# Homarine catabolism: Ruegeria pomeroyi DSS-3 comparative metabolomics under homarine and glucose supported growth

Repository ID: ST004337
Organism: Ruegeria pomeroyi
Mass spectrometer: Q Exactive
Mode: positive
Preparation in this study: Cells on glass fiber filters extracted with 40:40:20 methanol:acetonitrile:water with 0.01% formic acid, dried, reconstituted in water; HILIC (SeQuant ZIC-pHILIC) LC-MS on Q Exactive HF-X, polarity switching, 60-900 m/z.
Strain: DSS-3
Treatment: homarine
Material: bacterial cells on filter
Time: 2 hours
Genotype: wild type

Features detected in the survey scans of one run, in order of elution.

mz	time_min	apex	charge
138.9689	0.10	1.8e5	-
130.0500	0.10	1.7e5	-
136.9710	0.10	1.7e5	-
170.0271	0.10	1.2e5	-
97.0289	0.10	9.6e4	-
139.1118	0.10	8.7e4	-
114.0301	0.10	7.7e4	-
111.0444	0.10	6.4e4	-
137.1326	0.10	4.9e4	-
89.0603	0.10	4.8e4	-
135.0805	0.10	4.7e4	-
125.0962	0.10	4.4e4	-
171.1380	0.10	3.1e4	-
101.0602	0.12	2.0e5	-
72.0451	0.12	1.7e5	-
228.0688	0.12	1.7e5	-
210.0584	0.12	1.6e5	-
102.0918	0.12	1.5e5	-
140.0819	0.12	1.4e5	-
100.0398	0.12	1.4e5	-
97.0653	0.12	1.3e5	-
95.0190	0.12	1.3e5	-
115.0756	0.12	1.2e5	-
167.0929	0.12	1.2e5	-
69.0455	0.12	1.2e5	-
99.0446	0.12	1.1e5	-
391.2843	0.12	1.1e5	-
113.0600	0.12	1.1e5	-
102.0554	0.12	1.1e5	-
135.1169	0.12	1.1e5	-
101.0350	0.12	9.9e4	-
153.1274	0.12	9.5e4	-
115.0505	0.12	8.5e4	-
100.0874	0.12	8.4e4	-
113.0350	0.12	7.6e4	-
112.0627	0.12	7.1e4	-
109.1016	0.12	7.0e4	-
127.0740	0.12	6.6e4	-
97.0402	0.12	6.2e4	-
128.0457	0.12	6.0e4	-
107.0859	0.12	5.9e4	-
226.0532	0.12	5.8e4	-
103.0507	0.12	5.5e4	-
90.0555	0.12	5.4e4	-
151.1119	0.12	5.4e4	-
93.0704	0.12	4.2e4	-
70.0407	0.12	3.9e4	-
119.0858	0.12	3.8e4	-
154.0611	0.12	3.7e4	-
108.0448	0.12	3.7e4	-
109.0652	0.12	3.6e4	-
139.0755	0.12	3.0e4	-
153.0909	0.12	2.7e4	-
133.1014	0.12	2.4e4	-
121.1015	0.12	2.1e4	-
110.0717	0.13	2.0e5	-
111.0557	0.13	1.9e5	-
126.1028	0.13	1.7e5	-
116.1073	0.13	1.7e5	-
87.0923	0.13	1.7e5	-
112.0873	0.13	1.3e5	-
127.0868	0.13	1.3e5	-
115.1233	0.13	1.2e5	-
117.0662	0.13	1.1e5	-
153.0772	0.13	9.5e4	-
115.0869	0.13	8.4e4	-
113.0461	0.13	7.5e4	-
143.0816	0.13	7.5e4	-
127.0616	0.13	7.1e4	-
152.0820	0.13	7.1e4	-
109.0764	0.13	6.9e4	-
98.0606	0.13	6.7e4	-
112.0761	0.13	6.2e4	-
136.0871	0.13	5.9e4	-
139.0503	0.13	5.5e4	-
141.0659	0.13	5.5e4	-
166.0976	0.13	5.4e4	-
96.0449	0.13	4.9e4	-
127.0504	0.13	4.7e4	-
156.0769	0.13	4.4e4	-
108.0561	0.13	4.3e4	-
128.0708	0.13	4.3e4	-
168.0768	0.13	4.1e4	-
153.0659	0.13	3.7e4	-
137.0711	0.13	3.3e4	-
142.0863	0.13	3.3e4	-
142.0612	0.13	3.1e4	-
117.1026	0.13	2.9e4	-
128.1071	0.13	2.9e4	-
139.0615	0.13	2.8e4	-
158.0812	0.13	2.7e4	-
159.0765	0.13	2.2e4	-
152.0707	0.13	1.8e4	-
123.0555	0.15	1.9e5	-
129.0660	0.15	1.1e5	-
102.0666	0.15	7.6e4	-
130.0613	0.15	7.3e4	-
257.1532	0.15	6.3e4	-
154.1340	0.15	4.2e4	-
268.1544	0.15	3.2e4	-
324.2169	0.15	2.7e4	-
199.1695	0.15	2.2e4	-
100.0762	0.16	2.1e5	-
256.1326	0.16	6.3e4	-
150.0268	0.16	2.1e4	-
297.1920	0.16	2.1e4	-
91.0508	0.18	1.6e5	-
521.3590	0.18	3.6e4	-
270.1481	0.18	2.8e4	-
352.2595	0.18	2.6e4	-
312.2293	0.20	2.8e4	-
154.1227	0.20	1.7e4	-
60.0582	0.22	4.8e4	-
343.2955	0.22	3.9e4	-
94.0656	0.23	1.5e5	-
136.0216	0.23	1.2e5	-
708.5114	0.23	2.7e4	-
358.2013	0.23	2.1e4	-
130.1592	0.25	1.1e5	-
70.0659	0.25	1.0e5	-
273.2537	0.25	3.6e4	-
358.2337	0.25	3.0e4	-
306.1812	0.25	1.8e4	-
296.0454	0.26	5.5e4	-
122.0603	0.26	2.5e4	-
133.0634	0.28	2.1e4	-
179.0638	0.28	1.6e4	-
70.0659	0.30	1.1e5	-
75.1005	0.32	2.0e5	-
285.2003	0.32	5.8e4	-
428.2757	0.32	4.0e4	-
164.1365	0.33	2.2e4	-
275.1754	0.35	1.6e4	-
136.0758	0.36	5.2e4	-
286.2124	0.38	2.9e4	-
133.0634	0.40	1.9e4	-
87.0559	0.41	1.3e5	-
91.0508	0.43	1.4e5	-
95.0609	0.43	9.8e4	-
72.0815	0.45	1.7e5	-
89.1079	0.45	2.9e4	-
91.0547	0.46	2.1e4	-
149.1173	0.46	1.9e4	-
144.0808	0.46	1.6e4	-
88.1127	0.48	3.0e4	-
106.0655	0.50	1.7e4	-
537.1662	0.56	2.4e4	-
133.0636	0.58	2.0e4	-
104.0374	0.60	2.2e4	-
212.0329	0.60	1.8e4	-
128.9537	0.61	1.0e5	-
60.0582	0.63	5.1e4	-
186.1854	0.66	1.6e4	-
475.2973	0.71	2.0e4	-
154.1227	0.75	1.7e4	-
127.0741	0.78	3.4e4	-
168.1232	0.78	1.6e4	-
198.1279	0.79	2.8e4	-
78.9563	0.79	1.8e4	-
105.0451	0.81	5.0e4	-
189.1387	0.91	2.0e4	-
151.0975	0.92	1.9e5	-
140.0819	0.92	1.9e5	-
111.0920	0.92	1.5e5	-
154.0975	0.92	1.3e5	-
150.1027	0.92	9.7e4	-
125.0711	0.92	9.7e4	-
166.0976	0.92	8.7e4	-
152.0819	0.92	8.4e4	-
109.0764	0.92	8.3e4	-
108.0560	0.92	7.7e4	-
148.0869	0.92	7.0e4	-
138.1027	0.92	6.0e4	-
156.0769	0.92	5.6e4	-
128.0820	0.92	5.0e4	-
139.0867	0.92	4.8e4	-
204.1239	0.92	4.4e4	-
115.0869	0.92	4.1e4	-
142.0976	0.92	3.9e4	-
96.0562	0.92	3.9e4	-
233.1136	0.92	3.6e4	-
168.0769	0.92	3.1e4	-
120.0559	0.92	2.7e4	-
129.1025	0.92	2.5e4	-
121.0762	0.92	2.3e4	-
170.1289	0.92	1.9e4	-
137.0711	0.92	1.9e4	-
155.0816	0.92	1.8e4	-
191.1279	0.92	1.8e4	-
107.9672	0.94	2.0e4	-
190.0500	0.97	2.8e4	-
134.0966	0.97	2.2e4	-
329.2798	1.02	2.3e4	-
226.1803	1.12	2.3e4	-
277.0951	1.12	1.6e4	-
240.1424	1.14	5.3e4	-
279.1591	1.16	2.4e4	-
141.1135	1.17	1.8e5	-
235.0806	1.17	3.1e4	-
156.1384	1.17	1.6e4	-
